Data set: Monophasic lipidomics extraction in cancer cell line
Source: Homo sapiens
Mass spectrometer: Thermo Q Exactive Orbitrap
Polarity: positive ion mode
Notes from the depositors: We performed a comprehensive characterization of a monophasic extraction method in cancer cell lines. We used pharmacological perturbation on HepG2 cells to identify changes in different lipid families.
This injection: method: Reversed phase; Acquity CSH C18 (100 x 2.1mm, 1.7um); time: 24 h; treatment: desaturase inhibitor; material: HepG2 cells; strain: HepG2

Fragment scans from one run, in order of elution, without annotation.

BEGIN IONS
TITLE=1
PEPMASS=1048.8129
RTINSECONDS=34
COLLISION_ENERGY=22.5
414.2712 60
441.2703 100
458.2966 85
485.2978 81
529.3271 68
573.3490 71
590.3784 69
591.3649 63
634.4025 71
723.4470 59
766.4805 64
784.4939 62
810.5081 72
811.5026 63
828.5188 66
855.5239 62
916.5721 72
942.5824 75
960.5972 75
986.6194 81
987.6094 64
1004.6227 65
END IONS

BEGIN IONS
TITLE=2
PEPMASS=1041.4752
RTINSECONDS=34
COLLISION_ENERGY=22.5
414.2704 54
415.2571 57
441.2679 100
458.2977 55
459.2863 56
485.2976 74
502.3221 57
529.3272 77
546.3481 52
573.3512 63
722.4559 57
828.5176 54
854.5342 74
898.5600 51
942.5828 69
960.6022 62
987.6079 51
1004.6171 58
1030.6432 58
1031.6235 56
END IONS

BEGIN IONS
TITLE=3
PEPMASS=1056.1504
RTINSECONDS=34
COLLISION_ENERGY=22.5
414.2707 79
441.2685 100
458.2957 58
485.2978 59
502.3220 62
529.3229 55
546.3507 57
854.5295 62
855.5281 61
872.5491 57
898.5620 57
899.5546 55
916.5687 67
942.5880 82
960.6000 69
986.6085 61
987.6072 77
1004.6164 62
1030.6373 69
1031.6343 64
1048.6470 68
1056.1553 66
END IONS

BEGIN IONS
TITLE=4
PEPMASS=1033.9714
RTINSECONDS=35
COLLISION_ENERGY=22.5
414.2706 57
441.2680 100
458.2972 57
485.2954 88
546.3485 56
573.3506 81
617.3763 59
678.4253 58
679.4182 57
784.4946 57
810.5057 56
828.5154 60
854.5302 80
855.5290 57
899.5515 65
916.5712 68
942.5849 78
943.5837 61
986.6008 96
987.6090 64
1030.6339 85
1031.6359 69
END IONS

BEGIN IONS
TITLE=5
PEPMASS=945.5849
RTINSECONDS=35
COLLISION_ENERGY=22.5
415.2549 87
441.2707 100
458.2977 65
459.2797 68
503.3126 50
547.3398 50
591.3663 62
634.4028 49
635.3939 58
722.4581 50
766.4827 55
767.4717 48
811.5045 55
828.5181 63
854.5397 55
855.5262 66
898.5618 57
899.5583 52
916.5756 64
942.5877 80
943.5870 62
END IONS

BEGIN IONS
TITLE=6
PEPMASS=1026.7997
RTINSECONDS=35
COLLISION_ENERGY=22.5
415.2548 40
441.2710 100
458.2969 55
485.2965 47
503.3087 41
529.3245 41
546.3476 45
573.3524 43
590.3769 43
661.4089 41
766.4805 42
854.5352 42
872.5474 43
898.5601 67
943.5782 53
960.5942 49
986.6174 44
987.6071 55
1004.6204 49
1026.8038 46
END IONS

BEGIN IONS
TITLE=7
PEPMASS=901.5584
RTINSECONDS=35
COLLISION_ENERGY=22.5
414.2708 52
415.2530 96
441.2695 100
458.2952 54
459.2810 83
485.2947 80
503.3111 64
591.3608 57
634.4012 50
635.3892 56
678.4294 61
679.4182 63
723.4488 51
766.4786 59
767.4746 53
784.4915 62
811.5017 59
828.5110 73
854.5358 48
872.5379 71
899.5368 74
END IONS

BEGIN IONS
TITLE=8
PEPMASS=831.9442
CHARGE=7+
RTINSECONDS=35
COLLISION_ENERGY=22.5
415.2548 46
441.2700 100
459.2820 89
503.3099 80
547.3331 74
740.4613 40
767.4684 39
811.5008 39
828.5179 42
854.5299 40
855.5239 44
898.5651 78
916.5668 86
943.5784 78
961.6027 81
1004.6165 83
1005.6272 45
1030.6334 77
1048.6473 65
1075.6516 44
1092.6702 96
1093.6821 86
1119.6792 43
1136.6993 96
1137.7103 39
1224.7654 70
1268.7770 84
1312.8125 79
END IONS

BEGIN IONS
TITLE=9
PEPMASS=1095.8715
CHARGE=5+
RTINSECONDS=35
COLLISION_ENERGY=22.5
397.2448 100
409.0613 20
415.2564 26
442.2719 22
496.1022 21
529.3168 29
587.4273 24
1048.6332 36
1250.7778 43
1268.7646 48
1356.8260 33
1427.8508 34
2674.5093 34
END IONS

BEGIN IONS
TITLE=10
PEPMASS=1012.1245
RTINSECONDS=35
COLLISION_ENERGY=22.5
414.2708 54
415.2592 55
441.2710 100
458.2973 51
485.2953 92
503.3110 29
529.3226 60
546.3500 29
591.3573 29
617.3777 61
766.4829 56
810.5065 55
854.5345 61
855.5276 45
898.5624 32
942.5857 51
943.5811 30
960.6016 52
986.6079 54
987.6027 47
1004.6285 77
1012.1322 56
END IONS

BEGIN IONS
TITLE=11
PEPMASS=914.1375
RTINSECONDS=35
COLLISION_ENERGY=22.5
414.2696 53
415.2535 100
441.2706 78
458.2979 53
459.2848 63
503.3124 60
590.3753 76
635.3898 49
679.4275 55
723.4443 65
767.4728 79
784.4912 70
810.5095 57
811.4969 84
828.5190 63
872.5461 68
898.5600 65
899.5522 58
END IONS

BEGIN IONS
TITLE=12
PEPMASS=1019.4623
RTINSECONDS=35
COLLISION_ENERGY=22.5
441.2717 100
485.2977 82
502.3210 81
608.3884 40
635.3911 40
854.5276 75
855.5241 68
898.5681 55
899.5583 41
942.5797 72
943.5805 89
960.6031 69
986.6151 75
987.6001 82
1004.6237 96
END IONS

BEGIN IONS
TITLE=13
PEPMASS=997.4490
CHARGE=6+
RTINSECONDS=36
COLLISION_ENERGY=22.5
441.2689 96
503.3148 62
529.3216 59
678.4290 40
942.5893 81
960.6004 76
987.6088 86
997.4562 55
1004.6224 77
1030.6395 72
1048.6536 73
1074.6691 100
1075.6647 75
1092.6722 73
1118.7019 75
1119.6793 68
1136.6987 70
1163.7014 81
1180.7163 71
1224.7482 59
1244.7505 59
1251.7693 62
1268.7837 63
1312.8060 58
1400.8566 40
1444.8845 63
1577.9600 40
1710.0455 67
END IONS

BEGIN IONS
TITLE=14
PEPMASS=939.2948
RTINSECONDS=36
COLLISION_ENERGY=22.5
415.2521 77
441.2677 100
459.2821 84
485.2960 68
503.3117 56
529.3234 60
723.4448 48
766.4775 54
767.4736 49
810.5096 61
811.5012 58
828.5179 57
854.5377 60
855.5310 47
872.5383 66
898.5609 52
899.5537 63
916.5742 55
END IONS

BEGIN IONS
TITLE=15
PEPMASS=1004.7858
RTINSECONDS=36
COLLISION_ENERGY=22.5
414.2714 65
415.2521 42
441.2697 100
485.2970 61
502.3234 56
573.3500 62
634.3989 50
766.4875 32
828.5207 50
854.5278 53
855.5257 56
899.5458 49
916.5633 55
942.5838 62
943.5736 54
960.5946 54
987.6118 59
END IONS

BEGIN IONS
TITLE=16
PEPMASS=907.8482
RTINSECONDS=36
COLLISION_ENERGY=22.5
414.2706 37
415.2552 95
441.2697 100
458.2958 38
459.2831 69
485.2956 73
503.3120 75
547.3378 65
591.3649 67
635.3895 68
661.4036 62
696.4410 35
740.4680 59
766.4788 35
767.4686 60
784.4908 63
855.5223 69
872.5433 58
898.5549 36
899.5582 65
END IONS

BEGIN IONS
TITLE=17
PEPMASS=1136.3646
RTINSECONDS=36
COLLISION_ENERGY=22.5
414.2719 33
441.2699 100
485.2957 44
502.3220 34
529.3265 37
811.5004 43
854.5366 44
898.5724 67
916.5670 31
986.6039 78
987.6097 71
1004.6242 73
1030.6318 39
1048.6525 40
1074.6606 87
1075.6599 37
1092.6852 42
1118.6969 73
1119.6821 36
END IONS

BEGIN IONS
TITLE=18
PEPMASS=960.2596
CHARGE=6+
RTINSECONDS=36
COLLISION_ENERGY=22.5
395.2302 22
397.2436 100
441.2701 47
485.2943 28
529.3212 20
722.4540 22
828.5255 23
855.5316 23
898.5610 24
986.6199 23
1030.6329 27
1048.6490 41
1074.6582 26
1092.6549 23
1136.6969 26
1162.7190 22
1180.7235 24
1206.7638 20
1207.7449 23
1224.7477 43
1296.7882 21
1356.8433 22
1427.8649 21
1444.8752 47
1577.9581 25
3014.5420 23
4321.6582 21
4973.3257 20
END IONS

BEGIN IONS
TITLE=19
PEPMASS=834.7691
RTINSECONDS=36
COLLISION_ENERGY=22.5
415.2552 74
441.2701 31
459.2815 93
485.2957 35
503.3112 74
546.3474 30
573.3514 31
591.3619 68
635.3903 33
652.4115 35
678.4278 30
679.4175 80
696.4346 32
722.4541 39
740.4654 38
766.4787 72
767.4720 72
784.4909 68
810.5007 72
811.4979 80
828.5147 100
END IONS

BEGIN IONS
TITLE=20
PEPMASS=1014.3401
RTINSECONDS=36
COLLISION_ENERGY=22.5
415.2534 34
418.2462 28
439.2533 23
441.2702 56
458.2990 26
485.2963 100
502.3227 32
661.4097 30
722.4544 33
785.4773 30
811.4963 30
854.5346 49
872.5491 35
898.5574 51
899.5636 37
943.5945 33
962.5862 38
987.5956 41
1004.6339 40
END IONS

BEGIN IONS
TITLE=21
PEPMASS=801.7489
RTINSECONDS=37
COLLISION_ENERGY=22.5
414.2703 32
415.2559 90
432.2782 76
441.2726 93
459.2839 87
485.2975 31
502.3246 39
503.3097 88
547.3395 81
573.3490 35
590.3745 36
608.3842 32
635.3849 57
679.4150 32
696.4393 41
723.4449 36
740.4672 38
766.4830 72
767.4611 37
784.4938 100
END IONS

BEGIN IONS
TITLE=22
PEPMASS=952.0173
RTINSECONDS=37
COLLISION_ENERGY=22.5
414.2702 91
415.2554 62
441.2718 100
458.2960 37
459.2808 37
485.2978 58
529.3215 60
546.3482 36
564.3589 58
767.4691 75
811.4994 34
854.5361 66
855.5214 65
872.5342 59
873.5524 34
898.5566 87
899.5505 86
916.5745 65
942.5876 36
END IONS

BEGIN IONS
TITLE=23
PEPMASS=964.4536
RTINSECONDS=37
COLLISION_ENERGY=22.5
414.2710 67
415.2580 76
426.9918 100
441.2695 74
458.2965 40
459.2835 40
503.3100 68
529.3239 42
546.3505 67
573.3506 80
679.4194 74
723.4458 42
810.5041 96
811.5096 75
854.5342 39
872.5471 65
898.5656 85
899.5572 94
916.5676 66
942.5901 69
943.5756 75
960.6000 94
END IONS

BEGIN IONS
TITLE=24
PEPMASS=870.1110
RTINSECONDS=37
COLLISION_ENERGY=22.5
415.2555 39
441.2701 100
459.2818 31
546.3491 30
564.3504 29
591.3633 44
608.3807 30
634.3955 30
674.0352 41
679.4170 37
722.4546 32
723.4474 34
740.4615 34
767.4692 39
784.4913 75
810.5068 42
811.4975 65
828.5244 36
855.5289 78
END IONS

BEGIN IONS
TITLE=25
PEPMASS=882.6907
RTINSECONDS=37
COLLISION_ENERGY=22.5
415.2525 70
441.2715 70
458.2909 60
459.2811 66
503.3087 86
529.3198 68
547.3391 93
679.4159 88
723.4427 74
740.4634 65
784.4825 61
810.5063 96
812.5006 60
828.5181 83
872.5463 100
END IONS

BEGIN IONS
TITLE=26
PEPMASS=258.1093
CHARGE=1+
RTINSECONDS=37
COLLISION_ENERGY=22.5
104.1067 100
258.1094 51
END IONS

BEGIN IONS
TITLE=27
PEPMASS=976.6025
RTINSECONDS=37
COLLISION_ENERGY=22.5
415.2608 56
441.2683 100
459.2818 61
483.2889 33
485.2965 30
502.3223 34
503.3105 52
506.9745 33
529.3268 51
573.3437 36
634.3928 44
635.3892 38
766.4757 40
767.4746 48
811.5020 34
828.5118 34
855.5280 41
872.5466 35
942.5846 55
943.5810 65
960.5889 36
END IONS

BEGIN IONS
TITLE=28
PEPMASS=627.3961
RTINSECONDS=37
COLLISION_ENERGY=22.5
408.1485 23
409.1503 20
413.2575 19
415.2558 97
441.2682 70
459.2831 100
481.3109 23
485.2982 29
499.1284 20
502.8182 26
503.3089 99
504.3148 22
546.3546 25
546.4666 22
547.3322 38
557.1091 23
564.3571 35
590.3735 33
591.3575 46
608.3868 36
END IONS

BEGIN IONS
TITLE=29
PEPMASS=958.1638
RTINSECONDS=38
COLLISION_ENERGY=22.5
414.2646 41
414.5909 39
415.2606 57
419.6512 41
441.2727 62
485.3014 61
502.3380 51
529.3258 66
580.8553 50
590.3752 64
591.3578 57
617.3777 57
634.4016 53
698.2751 42
722.4510 62
723.4486 44
766.4880 72
784.4895 71
805.0655 47
811.5032 81
855.5266 100
898.5670 62
939.4358 64
942.6022 58
943.5519 55
955.5859 54
END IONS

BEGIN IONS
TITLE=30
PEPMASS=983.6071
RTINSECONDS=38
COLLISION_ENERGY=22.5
414.2693 25
415.2523 27
441.2690 100
453.4865 21
458.2959 28
474.8337 20
485.2989 26
486.3004 22
492.6389 22
529.3195 49
573.3546 27
634.3994 33
740.4656 26
749.4641 33
766.4855 44
767.4773 35
811.5012 33
812.5083 24
872.5330 26
899.5561 29
927.5585 26
943.5833 34
980.1108 25
END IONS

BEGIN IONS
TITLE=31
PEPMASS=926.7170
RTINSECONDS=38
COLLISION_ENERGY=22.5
405.7589 52
414.2725 96
415.2527 85
441.2762 70
485.2952 93
502.3232 66
529.3251 89
547.3424 69
591.3778 54
811.4896 72
828.5192 82
916.5732 100
END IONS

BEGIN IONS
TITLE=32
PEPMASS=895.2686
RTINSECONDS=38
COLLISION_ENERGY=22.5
410.0426 49
414.2676 90
415.2547 81
439.2511 52
441.2712 78
450.2887 60
459.2827 95
485.2964 52
547.3391 72
577.2023 52
652.4124 59
679.4234 75
694.6329 62
740.4659 82
766.4792 100
767.4604 86
811.5015 63
826.5070 62
856.5352 70
872.5261 90
END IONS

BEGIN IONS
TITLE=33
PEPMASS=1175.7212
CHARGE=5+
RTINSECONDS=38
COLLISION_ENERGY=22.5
1099.6210 29
1175.7106 100
2607.8438 29
3686.6150 31
END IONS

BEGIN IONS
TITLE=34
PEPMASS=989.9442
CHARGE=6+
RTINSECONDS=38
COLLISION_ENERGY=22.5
441.2694 69
458.2979 56
520.3307 70
549.5609 61
590.3703 61
661.4036 53
722.4536 69
766.4927 61
943.5834 70
1074.6770 75
1119.6771 100
1310.7815 93
1611.9595 76
3266.1003 82
3687.6650 96
4152.7075 96
END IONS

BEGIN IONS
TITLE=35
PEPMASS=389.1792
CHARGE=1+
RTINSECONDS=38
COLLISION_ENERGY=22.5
104.1070 27
258.1098 100
END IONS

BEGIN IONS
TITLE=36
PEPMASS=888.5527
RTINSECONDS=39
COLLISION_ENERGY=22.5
498.8277 84
872.9778 100
END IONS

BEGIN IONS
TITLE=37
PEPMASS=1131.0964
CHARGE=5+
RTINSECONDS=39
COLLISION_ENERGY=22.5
408.6135 10
626.3968 13
748.4067 14
878.5084 16
1067.8860 14
1132.6548 100
1565.8246 16
2267.0352 16
2311.8328 15
3525.2075 17
4675.0054 22
END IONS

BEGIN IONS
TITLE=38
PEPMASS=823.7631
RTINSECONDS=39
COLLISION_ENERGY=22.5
579.4068 84
692.8728 92
790.4777 100
END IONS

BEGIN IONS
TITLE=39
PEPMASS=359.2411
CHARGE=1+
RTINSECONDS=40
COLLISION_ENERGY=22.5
63.9550 2
80.9480 19
82.9448 24
96.9218 27
176.0412 3
185.9603 3
191.0409 4
197.9673 2
198.8624 4
200.8588 4
212.9747 3
214.0051 2
249.7194 2
260.0269 3
291.0229 3
359.2403 100
END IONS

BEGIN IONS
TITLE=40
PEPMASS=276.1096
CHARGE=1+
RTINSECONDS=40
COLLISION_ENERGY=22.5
80.9478 5
82.9449 2
98.9190 1
150.0139 16
160.0345 21
178.0728 1
214.9478 2
276.1092 100
END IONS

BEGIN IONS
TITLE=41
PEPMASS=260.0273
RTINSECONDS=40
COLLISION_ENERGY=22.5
82.9449 7
104.1070 34
105.1102 7
106.0239 5
106.1115 6
167.9796 48
185.9904 8
198.9743 98
216.9848 5
242.0165 5
260.0268 100
END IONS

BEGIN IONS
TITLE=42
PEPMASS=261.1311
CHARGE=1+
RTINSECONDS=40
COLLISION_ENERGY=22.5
80.9478 1
82.9448 5
105.1105 1
135.0030 2
164.9303 2
167.9801 1
198.9743 1
199.9780 1
261.1308 100
END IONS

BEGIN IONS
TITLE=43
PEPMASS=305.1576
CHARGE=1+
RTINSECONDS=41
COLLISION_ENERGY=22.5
110.0712 2
112.0868 8
150.0550 2
156.0768 2
232.1079 1
243.1239 2
261.1349 3
264.0805 2
270.0862 1
288.0966 1
305.1565 100
END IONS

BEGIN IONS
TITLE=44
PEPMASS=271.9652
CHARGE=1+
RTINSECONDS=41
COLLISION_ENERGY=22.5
214.0062 100
271.9646 28
END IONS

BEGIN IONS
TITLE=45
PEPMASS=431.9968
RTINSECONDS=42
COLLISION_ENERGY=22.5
80.9479 9
258.1097 6
296.0654 4
374.0366 100
END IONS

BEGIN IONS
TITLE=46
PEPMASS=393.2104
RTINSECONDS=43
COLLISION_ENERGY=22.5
80.9478 24
82.9448 7
90.9766 3
96.9220 1
112.8958 3
114.8933 2
140.9035 3
150.9767 2
160.0349 1
176.0407 3
181.0477 1
184.0948 1
191.0405 2
196.8651 5
198.8621 16
206.8938 15
207.0145 5
208.8911 16
216.9229 7
218.9194 2
256.8199 6
266.8495 3
280.0920 2
281.0959 3
325.0374 2
393.2094 100
END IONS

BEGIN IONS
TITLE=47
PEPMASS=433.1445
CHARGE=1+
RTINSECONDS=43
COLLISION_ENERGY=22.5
104.1070 20
112.8957 13
176.0406 7
191.0403 5
198.9739 7
221.0184 15
280.0918 100
375.0389 13
433.1433 14
END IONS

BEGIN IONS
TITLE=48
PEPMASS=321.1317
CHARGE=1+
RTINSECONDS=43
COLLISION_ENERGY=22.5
82.9447 1
116.8907 1
135.0028 22
164.9301 8
184.0939 1
184.9795 3
186.9134 1
246.8679 1
252.9376 1
252.9661 1
260.8445 1
261.0315 1
262.8418 2
266.8779 1
280.0928 1
284.8909 1
321.1306 100
END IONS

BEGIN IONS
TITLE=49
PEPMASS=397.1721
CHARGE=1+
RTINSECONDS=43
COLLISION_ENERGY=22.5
82.9449 10
96.9218 27
104.1071 5
124.9226 32
134.0191 10
135.0027 100
164.9299 18
176.0408 17
191.0400 9
198.9749 4
207.0141 9
208.8911 4
214.0062 21
221.0183 5
244.8716 16
260.0264 28
261.0303 21
270.9775 10
271.9653 42
280.0914 43
281.9933 4
302.8289 13
329.0887 4
END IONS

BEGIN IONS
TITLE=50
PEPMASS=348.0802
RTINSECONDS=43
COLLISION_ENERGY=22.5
104.1069 15
198.9742 5
221.0184 21
280.0918 100
END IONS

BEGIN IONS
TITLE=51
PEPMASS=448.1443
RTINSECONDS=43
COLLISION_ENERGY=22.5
96.9217 9
104.1070 17
106.9505 5
112.8956 8
176.0086 8
176.0411 15
176.0656 15
214.0066 6
221.0188 15
242.9253 6
243.9283 7
244.0286 5
271.9648 25
273.9630 6
280.0919 100
296.0667 8
374.0361 58
390.0104 64
END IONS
